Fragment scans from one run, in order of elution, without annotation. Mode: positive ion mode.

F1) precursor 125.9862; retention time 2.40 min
  84.9584  100
  97.9897  9
  102.9745  12
  105.0412  17
  109.0267  11
  109.0679  9
  110.9707  9
  112.0279  9
  113.0306  17
  124.0367  10

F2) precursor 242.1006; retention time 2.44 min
  81.0698  6
  86.0958  7
  96.0569  9
  97.9601  8
  113.0359  6
  114.0940  9
  120.0501  6
  122.0940  12
  134.0823  9
  140.1111  7
  168.0741  8
  180.0044  7
  180.0953  9
  184.0956  6
  187.9789  8
  189.1086  10
  197.0127  8
  209.0826  8
  212.1341  7
  213.0020  7
  215.1281  7
  242.1022  100

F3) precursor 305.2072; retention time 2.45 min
  77.0406  6
  86.0970  12
  95.0506  8
  101.0552  6
  110.0559  10
  114.0844  5
  142.1231  7
  159.1472  8
  161.0751  5
  164.1028  9
  171.1466  6
  178.1251  12
  189.0507  5
  233.0356  5
  251.1772  100
  252.1848  9
  262.1706  6
  269.1627  6
  269.1863  9
  276.0709  7
  287.1975  19
  305.2086  7

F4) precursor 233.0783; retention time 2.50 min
  84.0449  12
  84.0779  31
  84.9584  20
  86.0938  23
  87.0986  31
  105.0348  24
  117.9241  13
  122.0788  13
  134.0609  24
  146.0830  13
  152.0681  13
  160.0628  16
  174.0835  17
  176.0687  16
  179.0078  14
  198.1362  13
  200.1097  13
  205.0119  15
  208.9609  13
  210.1580  14
  215.1095  15
  233.0822  100

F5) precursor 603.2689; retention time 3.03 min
  123.0444  3
  153.0229  9
  171.0326  7
  179.0385  2
  180.0999  3
  189.0476  2
  191.0385  3
  209.0489  23
  227.0593  47
  245.0696  60
  246.0734  5
  263.0807  43
  264.0847  5
  269.1249  3
  293.1439  5
  307.1556  3
  415.1658  100
  416.1674  17
  417.1680  5
  433.1705  5
  600.3660  4
  601.3691  5

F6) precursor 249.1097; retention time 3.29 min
  79.0532  6
  84.0790  7
  86.0607  6
  93.0695  9
  95.0853  6
  99.0779  5
  101.0608  7
  113.0633  6
  118.0666  6
  121.0360  5
  122.0938  6
  131.0850  5
  133.1012  9
  135.1144  11
  150.0558  6
  162.1208  6
  172.0749  11
  176.0978  7
  209.1046  6
  227.1069  7
  231.1386  8
  249.1116  100

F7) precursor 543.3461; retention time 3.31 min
  89.1066  3
  119.0834  4
  121.1005  3
  131.0839  3
  147.1187  3
  150.1313  2
  254.1976  2
  255.0888  3
  337.1014  3
  410.3473  19
  411.3459  7
  427.3701  21
  428.3596  17
  442.4902  3
  445.3809  100
  446.3842  24
  463.3897  11
  464.3943  3
  498.4878  3
  507.5017  3
  540.2945  3
  540.3923  3

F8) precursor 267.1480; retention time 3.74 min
  81.0684  15
  95.0822  16
  100.9875  11
  102.9465  12
  115.0080  13
  121.0994  17
  123.0811  13
  143.0638  12
  151.1036  15
  154.0518  12
  163.1109  14
  179.0825  12
  183.0349  11
  190.0600  12
  203.1431  16
  209.0598  14
  209.1312  12
  219.1859  17
  224.1315  16
  246.1552  11
  249.1473  14
  267.1464  100

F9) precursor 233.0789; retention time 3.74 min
  86.0616  8
  105.0117  4
  107.0729  6
  114.0893  4
  129.0224  4
  133.0866  6
  134.1022  9
  151.1218  5
  153.1616  7
  157.0791  5
  161.1129  5
  165.0329  5
  165.0917  6
  175.0280  4
  175.1476  6
  179.1402  4
  180.1012  5
  187.0291  4
  194.1058  6
  217.0722  5
  219.0228  4
  233.0799  100

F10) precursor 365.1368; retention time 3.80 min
  84.0813  16
  91.0546  11
  95.0453  8
  111.0293  8
  125.0177  7
  127.0722  8
  133.0847  11
  135.1202  12
  149.0599  10
  156.0736  7
  165.0807  8
  170.0886  8
  188.1061  7
  227.1243  7
  283.1527  9
  305.1856  9
  311.1586  8
  346.2806  15
  347.2720  11
  363.2113  13
  363.3038  10
  365.1358  100

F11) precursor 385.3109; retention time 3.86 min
  95.0880  25
  99.0439  16
  105.0701  27
  107.0850  27
  121.1008  13
  129.0878  23
  131.0841  22
  145.1018  20
  157.1028  19
  159.1123  24
  161.1370  23
  173.1291  30
  175.1483  24
  213.1625  17
  215.1830  14
  217.1575  13
  239.1784  23
  253.1949  14
  255.2068  18
  277.2180  15
  367.3008  35
  385.3068  100

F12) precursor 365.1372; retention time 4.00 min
  80.0265  6
  107.0863  7
  110.0630  6
  118.0950  7
  135.0799  8
  179.0023  7
  191.1545  6
  193.1274  6
  209.0862  9
  221.1105  7
  262.2596  6
  284.1237  7
  309.1353  6
  329.2201  9
  346.1712  8
  346.2712  11
  348.2210  8
  363.1625  7
  363.2139  7
  363.2540  16
  363.3039  7
  365.1402  100

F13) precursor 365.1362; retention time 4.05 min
  83.0864  11
  91.0556  13
  95.0844  17
  107.0398  11
  149.0601  10
  150.1313  11
  153.0258  18
  159.1100  12
  188.1118  10
  242.0576  10
  246.1517  10
  255.1142  10
  262.1870  12
  301.2267  10
  309.1106  13
  316.7510  12
  317.2528  10
  348.7416  10
  363.1519  11
  363.2479  17
  363.3032  12
  365.1406  100

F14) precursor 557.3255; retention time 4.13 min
  79.0531  4
  85.0283  16
  123.0755  4
  125.0983  8
  129.0777  4
  130.0829  4
  141.0725  4
  143.1058  5
  144.1027  7
  160.1113  4
  198.1131  5
  233.1902  4
  251.1737  4
  310.2389  5
  335.2294  7
  336.2336  5
  362.2119  4
  501.3264  6
  518.3405  5
  554.3716  4
  555.3127  67
  557.3263  100

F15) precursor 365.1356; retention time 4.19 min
  98.1078  12
  109.1020  14
  121.0641  11
  135.0803  10
  135.1035  11
  147.1127  10
  163.0308  12
  165.1247  10
  173.1315  20
  181.0910  16
  184.0757  10
  198.1117  10
  201.1602  10
  245.0739  10
  259.1195  10
  294.2372  15
  331.2130  10
  333.2061  12
  346.6779  11
  363.2223  22
  363.2653  15
  365.1343  100

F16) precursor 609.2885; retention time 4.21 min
  81.0696  12
  109.1022  4
  151.1131  4
  197.0807  4
  207.1473  4
  209.0785  10
  217.1454  4
  227.1239  6
  297.1439  5
  335.2145  5
  337.1035  4
  365.1428  17
  370.1930  5
  423.2043  4
  435.1859  5
  442.2137  6
  549.2327  5
  606.2871  4
  606.3455  5
  606.4084  5
  607.3063  8
  609.2872  100

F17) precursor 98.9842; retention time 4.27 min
  80.9693  4
  87.0040  25
  88.0026  5
  88.0231  4
  96.0106  11
  98.9833  100

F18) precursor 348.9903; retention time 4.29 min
  91.0558  10
  98.9837  100
  117.0322  9
  139.0119  17
  145.1056  11
  163.0783  11
  174.9940  14
  176.9611  12
  176.9888  17
  188.1585  10
  199.0966  10
  226.8910  12
  230.9975  9
  250.1117  15
  266.9372  9
  272.9824  41
  295.2067  14
  320.1183  12
  330.1581  10
  330.9984  10
  347.1424  9
  348.9932  63

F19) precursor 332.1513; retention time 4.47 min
  79.0476  5
  83.0947  3
  97.1040  4
  98.9755  4
  105.0330  14
  108.0873  4
  109.1003  4
  121.0974  3
  128.0636  6
  135.0445  4
  149.0595  100
  150.0657  9
  160.0968  4
  173.0877  5
  173.1276  3
  179.1444  3
  221.0947  3
  233.1127  3
  254.1071  4
  261.1046  4
  279.2303  5
  286.1071  3

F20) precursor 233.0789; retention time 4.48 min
  84.9598  14
  95.0834  10
  97.0235  10
  97.1012  10
  105.0340  10
  106.0353  8
  119.0786  8
  122.1013  8
  123.0803  10
  133.0557  7
  168.9107  8
  183.0505  9
  185.0430  7
  190.9259  8
  192.9558  7
  192.9798  10
  193.0016  9
  194.1451  8
  205.0353  11
  209.0643  7
  209.0861  8
  233.0815  100

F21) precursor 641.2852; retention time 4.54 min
  87.0265  9
  97.1003  9
  105.0707  7
  109.1027  9
  153.0224  12
  165.0233  8
  171.1033  11
  184.0728  10
  189.1113  7
  199.0696  7
  202.0828  6
  209.0495  24
  227.0604  53
  227.1283  62
  228.1318  15
  245.0704  46
  246.0662  7
  263.0806  46
  319.0993  7
  453.1793  13
  638.3340  6
  641.2869  100

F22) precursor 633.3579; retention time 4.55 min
  76.0220  10
  79.0567  8
  81.0693  16
  85.0276  17
  128.0633  10
  131.0849  13
  144.0799  9
  165.0407  9
  169.1034  10
  171.1013  14
  175.1473  8
  274.1085  12
  327.1156  8
  333.1847  8
  335.2116  9
  337.1001  12
  365.2217  9
  371.2004  9
  517.7340  9
  573.3342  8
  631.3624  8
  633.3607  100

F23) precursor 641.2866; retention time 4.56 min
  149.0962  24
  151.1058  21
  169.0994  21
  181.1062  16
  209.1089  22
  227.0574  33
  227.1259  66
  227.1878  16
  245.0745  36
  301.0918  19
  345.2467  16
  350.3944  17
  352.1309  21
  397.2179  17
  433.2176  20
  449.0718  16
  453.1740  24
  471.1873  24
  540.3630  17
  639.3232  24
  639.3839  21
  641.2796  100

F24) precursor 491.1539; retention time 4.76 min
  77.0381  3
  105.0331  30
  106.0367  3
  117.0006  2
  149.0592  27
  150.0623  2
  160.9911  15
  161.9941  1
  179.0013  14
  180.0046  1
  197.0120  11
  215.0229  7
  249.0408  1
  267.0547  3
  285.0653  1
  334.0972  100
  335.0988  9
  336.0944  2
  345.0672  1
  371.0805  2
  475.1058  5
  476.1096  1

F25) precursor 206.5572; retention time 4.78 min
  77.0385  9
  95.0368  4
  105.0336  100
  106.0389  4
  116.9997  5
  118.9788  3
  128.9655  2
  136.0462  3
  140.9648  2
  147.9797  3
  149.1020  3
  150.9857  5
  154.0538  3
  160.9922  19
  167.1010  4
  172.9933  2
  178.9997  16
  179.9814  4
  181.0032  3
  193.0140  3
  197.0125  22
  204.0492  3

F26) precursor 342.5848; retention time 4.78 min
  77.0043  2
  77.0379  8
  81.0341  4
  105.0330  100
  106.0370  5
  149.0603  73
  150.0657  2
  150.9833  4
  163.0736  5
  176.9974  2
  182.9771  2
  194.9761  4
  195.0120  2
  239.0039  4
  265.0164  5
  266.0193  3
  267.0143  3
  282.0338  2
  283.0261  35
  284.0282  2
  285.0219  5
  286.0275  2

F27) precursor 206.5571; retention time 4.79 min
  77.0381  4
  84.9574  3
  95.0465  3
  97.9673  3
  105.0328  100
  106.0376  16
  117.0018  7
  117.9933  3
  122.0980  4
  125.0948  3
  160.9900  10
  178.1062  3
  179.0054  15
  180.0035  5
  185.1042  4
  191.0843  3
  197.0130  21
  197.0464  3
  198.0198  3
  200.0305  3
  202.0169  4
  204.0523  3

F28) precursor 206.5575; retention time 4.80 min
  77.0385  4
  81.0325  2
  98.9744  2
  102.9457  2
  105.0332  100
  106.0370  12
  118.0080  2
  125.9868  2
  139.0545  3
  147.1224  2
  147.9717  2
  150.9817  2
  152.0742  2
  160.9922  19
  179.0005  9
  180.0067  6
  181.1578  2
  191.1422  2
  195.0478  3
  197.0110  11
  198.0103  2
  204.0540  3

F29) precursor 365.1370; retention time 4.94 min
  77.0055  7
  86.0959  6
  96.0430  6
  107.0821  6
  113.0844  6
  130.0458  7
  135.0182  8
  136.1104  6
  137.1348  8
  138.0876  8
  143.0823  6
  149.1386  6
  182.0402  8
  182.1063  7
  191.1703  8
  296.3143  6
  327.2362  12
  334.1857  7
  341.1316  6
  344.2657  6
  345.2577  8
  365.1383  100

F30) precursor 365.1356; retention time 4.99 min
  86.0944  63
  95.0845  51
  112.9888  86
  133.0838  56
  133.1017  73
  136.1227  55
  138.0965  55
  139.0066  65
  151.1064  66
  159.0889  70
  163.1086  58
  185.0488  63
  188.9651  55
  208.0325  55
  271.1545  62
  271.2327  63
  273.0591  63
  305.2178  58
  319.9798  55
  323.2684  100
  354.2119  61
  363.2516  52

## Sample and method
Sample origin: Homo sapiens
Acquired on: maXis
Preparation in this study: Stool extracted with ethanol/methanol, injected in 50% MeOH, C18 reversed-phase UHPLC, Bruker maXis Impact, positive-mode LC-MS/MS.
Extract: ethanol extraction
Material: stool
Recent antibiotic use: <6 months
Data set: CMI - UVA Fecal Metabolomics 10.11.2018
Repository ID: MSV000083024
